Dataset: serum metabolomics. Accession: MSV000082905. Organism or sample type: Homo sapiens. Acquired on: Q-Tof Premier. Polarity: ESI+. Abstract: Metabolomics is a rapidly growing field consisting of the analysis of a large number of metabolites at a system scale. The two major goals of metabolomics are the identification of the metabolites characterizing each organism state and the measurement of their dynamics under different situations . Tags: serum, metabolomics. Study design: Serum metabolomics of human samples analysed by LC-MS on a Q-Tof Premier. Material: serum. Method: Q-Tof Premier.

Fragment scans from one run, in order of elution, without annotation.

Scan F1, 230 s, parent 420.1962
95.013:4; 97.029:5
129.064:4; 141.018:14
157.061:100; 159.027:5
227.138:64; 315.081:5
385.160:20; 403.165:5

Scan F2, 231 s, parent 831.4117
258.144:11; 426.231:4
470.230:4; 600.286:6
750.378:7; 801.729:4
806.924:5; 825.403:9
825.736:5; 831.408:100

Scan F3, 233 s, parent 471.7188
117.056:11; 137.093:16
165.092:100; 227.141:10
243.140:21; 261.147:20
279.159:62; 415.161:10
419.167:51; 424.148:21

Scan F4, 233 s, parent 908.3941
279.102:25; 670.271:15
688.272:20; 758.277:12
759.406:17; 801.360:29
896.445:19; 899.413:19
902.333:59; 908.398:100

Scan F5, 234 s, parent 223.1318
73.049:7; 118.999:7
133.013:7; 149.024:11
162.969:9; 163.110:5
164.986:10; 175.975:8
191.002:93; 207.032:100

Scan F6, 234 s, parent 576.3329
126.020:9; 337.254:27
355.256:7; 355.271:10
462.270:30; 480.280:100
480.319:7; 498.289:6
516.309:7; 576.325:9

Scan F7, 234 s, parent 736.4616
89.058:29; 103.044:28
133.085:82; 147.098:38
191.131:27; 235.151:36
439.288:33; 719.421:100
719.443:36; 719.462:36

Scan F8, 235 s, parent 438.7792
89.058:27; 101.059:7
349.090:100

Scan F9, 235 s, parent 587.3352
86.098:39; 132.102:35
159.092:28; 225.172:62
245.188:31; 355.283:29
521.807:43; 569.328:21
569.384:25; 587.335:100

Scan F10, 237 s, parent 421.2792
89.063:26; 103.041:67
133.085:100; 139.110:27
223.145:41; 229.037:27
245.081:28; 301.132:55
361.169:26; 403.167:27

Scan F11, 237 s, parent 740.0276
116.070:85; 227.110:44
282.154:43; 288.134:48
359.146:44; 441.234:100
470.208:54; 556.311:45
625.321:68; 734.360:50

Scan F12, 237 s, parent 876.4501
213.120:35; 367.199:100
368.202:26; 462.273:45
491.309:37; 519.282:38
519.310:31; 731.404:31
867.403:33; 876.458:76

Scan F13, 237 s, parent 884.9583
213.123:27; 349.188:60
367.198:100; 519.297:46
867.394:37; 867.453:40
868.377:30; 876.425:38
876.453:76; 876.943:30

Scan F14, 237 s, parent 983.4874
339.208:5; 728.384:5
751.358:6; 803.428:11
807.900:9; 866.359:6
867.352:5; 872.463:5
881.441:10; 983.473:100

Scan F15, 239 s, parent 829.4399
89.060:7; 133.088:21
177.115:14; 315.125:13
425.185:30; 771.476:100
802.974:20; 826.847:41

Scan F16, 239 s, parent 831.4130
258.145:11; 426.232:6
470.227:4; 487.250:6
750.377:7; 806.927:4
825.406:10; 825.743:6
826.072:6; 831.410:100

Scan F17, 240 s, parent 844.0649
258.141:7; 426.219:5
480.272:3; 597.218:4
822.732:5; 829.375:3
829.717:3; 838.068:7
841.356:2; 844.059:100

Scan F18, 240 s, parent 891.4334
235.108:8; 263.102:3
332.123:2; 341.179:1
350.134:1; 419.158:2
852.937:4; 853.443:3
885.422:2; 891.432:100

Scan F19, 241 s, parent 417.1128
131.071:2; 156.016:10
160.996:3; 184.040:5
228.033:100; 230.026:2
246.051:2; 268.998:5
281.145:2; 399.212:13

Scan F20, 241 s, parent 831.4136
258.145:12; 356.152:4
426.236:7; 487.253:6
750.383:7; 806.924:5
825.409:10; 825.743:7
826.074:5; 831.413:100

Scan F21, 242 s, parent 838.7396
169.098:5; 258.156:3
371.228:2; 391.206:2
753.019:4; 803.492:2
817.417:5; 817.748:2
836.092:2; 838.738:100

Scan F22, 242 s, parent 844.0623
89.064:4; 133.087:4
141.103:5; 169.100:4
258.145:5; 337.233:8
516.321:5; 802.286:12
829.424:12; 844.052:100

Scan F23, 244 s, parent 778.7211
133.086:11; 177.111:12
216.096:23; 258.144:26
329.183:27; 669.825:12
750.378:15; 772.710:14
773.052:13; 778.725:100

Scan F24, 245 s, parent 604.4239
59.052:7; 89.061:10
103.075:8; 133.084:9
147.102:18; 191.127:10
529.360:12; 587.392:47
587.427:18; 604.426:100

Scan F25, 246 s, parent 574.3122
253.196:9; 307.244:16
325.245:12; 335.236:26
353.240:14; 460.236:9
478.266:100; 496.276:74
514.283:46; 557.344:12

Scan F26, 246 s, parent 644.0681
169.139:42; 177.114:32
187.142:44; 215.134:53
243.133:31; 333.124:51
416.231:33; 446.742:34
554.249:99; 626.328:100

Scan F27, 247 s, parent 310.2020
85.029:27; 133.064:12
151.077:5; 162.066:4
179.069:24; 229.122:8
250.179:6; 257.120:11
275.128:100; 310.204:16

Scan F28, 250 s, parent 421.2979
59.051:32; 87.042:29
89.060:89; 103.079:49
133.086:100; 147.098:49
177.114:79; 221.141:46
297.180:33; 361.214:29

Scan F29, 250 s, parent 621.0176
70.066:12; 157.098:17
159.091:18; 185.091:12
287.152:15; 488.328:11
545.335:19; 615.009:13
615.348:19; 621.019:100

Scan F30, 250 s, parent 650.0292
175.119:20; 414.266:13
545.346:14; 592.007:100
592.342:37; 592.666:13
600.332:15; 632.372:54
644.032:27; 650.033:71

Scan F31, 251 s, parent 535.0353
188.074:22; 293.954:10
301.979:21; 302.988:76
337.253:13; 339.261:10
348.979:36; 464.269:38
482.275:100; 535.036:100

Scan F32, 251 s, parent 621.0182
70.067:14; 157.097:14
159.093:15; 185.092:14
268.122:11; 288.204:17
545.337:15; 615.006:13
615.344:29; 621.019:100

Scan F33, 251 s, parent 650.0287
70.068:16; 175.119:21
474.249:14; 545.340:20
592.010:100; 592.341:65
594.328:14; 632.371:72
644.025:18; 650.030:66

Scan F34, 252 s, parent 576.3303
126.022:11; 159.119:3
199.150:3; 319.239:12
337.253:23; 355.263:13
462.268:48; 480.278:100
498.288:9; 516.299:7

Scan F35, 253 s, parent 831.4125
258.144:11; 356.150:3
426.235:6; 455.234:4
683.351:5; 748.841:3
792.381:6; 825.406:14
825.745:5; 831.412:100

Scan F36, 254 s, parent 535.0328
183.952:12; 188.075:28
293.960:14; 301.982:27
302.991:86; 347.969:13
348.977:42; 464.269:10
482.279:28; 535.038:100

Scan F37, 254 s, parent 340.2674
59.052:100; 117.089:56
152.061:17; 165.073:11
175.126:22; 175.146:15
181.064:15; 233.176:13
322.098:20; 323.246:39

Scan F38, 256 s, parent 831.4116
258.149:8; 455.228:4
683.356:9; 742.391:6
748.877:6; 792.392:6
825.403:6; 825.750:5
828.768:6; 831.414:100

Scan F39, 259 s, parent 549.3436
271.146:2; 299.177:24
300.184:51; 313.139:2
424.262:7; 425.222:1
425.268:15; 489.122:1
531.273:2; 549.344:100

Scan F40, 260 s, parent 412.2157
81.071:53; 93.069:35
105.072:48; 133.066:36
133.099:38; 143.086:36
173.098:39; 189.130:42
299.200:35; 412.220:100

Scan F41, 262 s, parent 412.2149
81.070:21; 95.051:21
105.071:23; 129.071:23
131.089:21; 137.040:20
167.092:24; 169.109:23
281.194:24; 412.220:100

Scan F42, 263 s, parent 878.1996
217.119:97; 547.284:62
705.356:48; 711.345:52
748.706:40; 786.401:41
806.399:100; 810.086:31
864.432:40; 878.200:68

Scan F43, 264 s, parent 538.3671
147.064:29; 281.049:70
282.046:56; 283.047:100
326.967:17; 328.965:30
417.037:34; 502.245:21
505.111:46; 521.135:20

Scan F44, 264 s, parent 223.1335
118.999:9; 121.063:7
133.014:7; 149.024:12
163.112:8; 164.987:9
191.001:100; 192.003:7
207.032:92; 208.028:8

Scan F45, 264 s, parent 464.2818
149.021:14; 161.131:13
193.047:23; 207.029:14
208.063:16; 237.079:49
339.272:35; 385.084:17
429.120:79; 464.279:100

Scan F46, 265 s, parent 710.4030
86.097:9; 245.186:10
403.249:14; 476.274:8
579.304:14; 601.426:13
629.414:30; 635.846:12
644.866:11; 710.403:100

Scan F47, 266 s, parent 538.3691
89.061:11; 147.066:18
248.996:9; 281.053:63
282.055:29; 283.049:100
328.955:13; 417.034:40
505.105:40; 521.131:16

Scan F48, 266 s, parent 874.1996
217.118:85; 547.279:47
618.317:57; 705.348:55
705.679:24; 781.068:23
804.751:28; 806.396:100
866.429:27; 874.197:40

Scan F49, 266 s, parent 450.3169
59.053:43; 73.033:23
89.062:100; 133.085:69
147.103:77; 191.126:22
197.087:22; 205.140:34
240.090:61; 257.113:57

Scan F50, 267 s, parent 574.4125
59.052:9; 103.041:13
147.100:11; 161.117:10
205.143:13; 261.145:10
263.186:16; 351.203:8
557.391:37; 574.407:100

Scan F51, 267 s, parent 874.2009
136.076:21; 217.119:83
460.254:28; 547.283:49
618.320:45; 705.352:66
804.747:24; 806.399:100
866.435:26; 874.199:29

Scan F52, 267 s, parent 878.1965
217.118:91; 460.253:32
547.285:67; 618.318:46
705.352:87; 711.345:26
806.393:100; 810.082:23
866.431:29; 878.200:35

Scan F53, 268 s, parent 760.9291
173.129:16; 245.186:16
476.269:16; 504.292:17
629.832:20; 686.374:28
702.466:15; 730.459:96
731.463:15; 760.926:100

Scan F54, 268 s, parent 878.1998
217.119:100; 373.217:25
460.254:28; 547.285:58
618.317:51; 705.347:79
786.402:21; 806.401:97
810.073:26; 878.200:32

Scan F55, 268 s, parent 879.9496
207.112:5; 217.117:7
618.320:5; 705.335:3
706.355:4; 806.405:7
808.412:4; 870.956:4
875.443:4; 879.942:100

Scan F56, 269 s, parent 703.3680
136.077:60; 207.112:33
235.099:30; 409.206:26
547.287:100; 548.288:38
613.319:36; 618.321:91
619.315:44; 703.374:30

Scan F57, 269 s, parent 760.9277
173.129:16; 504.290:17
605.314:18; 617.373:17
629.832:23; 686.374:29
702.462:17; 730.458:98
731.456:16; 760.928:100

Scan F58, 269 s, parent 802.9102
412.194:17; 483.229:10
548.770:18; 598.309:33
614.313:25; 663.823:20
685.343:83; 720.368:30
755.371:10; 802.911:100

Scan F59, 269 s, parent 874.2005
217.119:90; 460.249:29
547.283:53; 618.319:53
705.352:71; 804.747:29
806.401:100; 807.395:32
866.437:27; 874.198:36

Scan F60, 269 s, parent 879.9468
207.113:7; 217.118:7
548.283:3; 705.347:7
706.356:3; 806.395:8
807.399:6; 808.408:4
875.463:4; 879.942:100
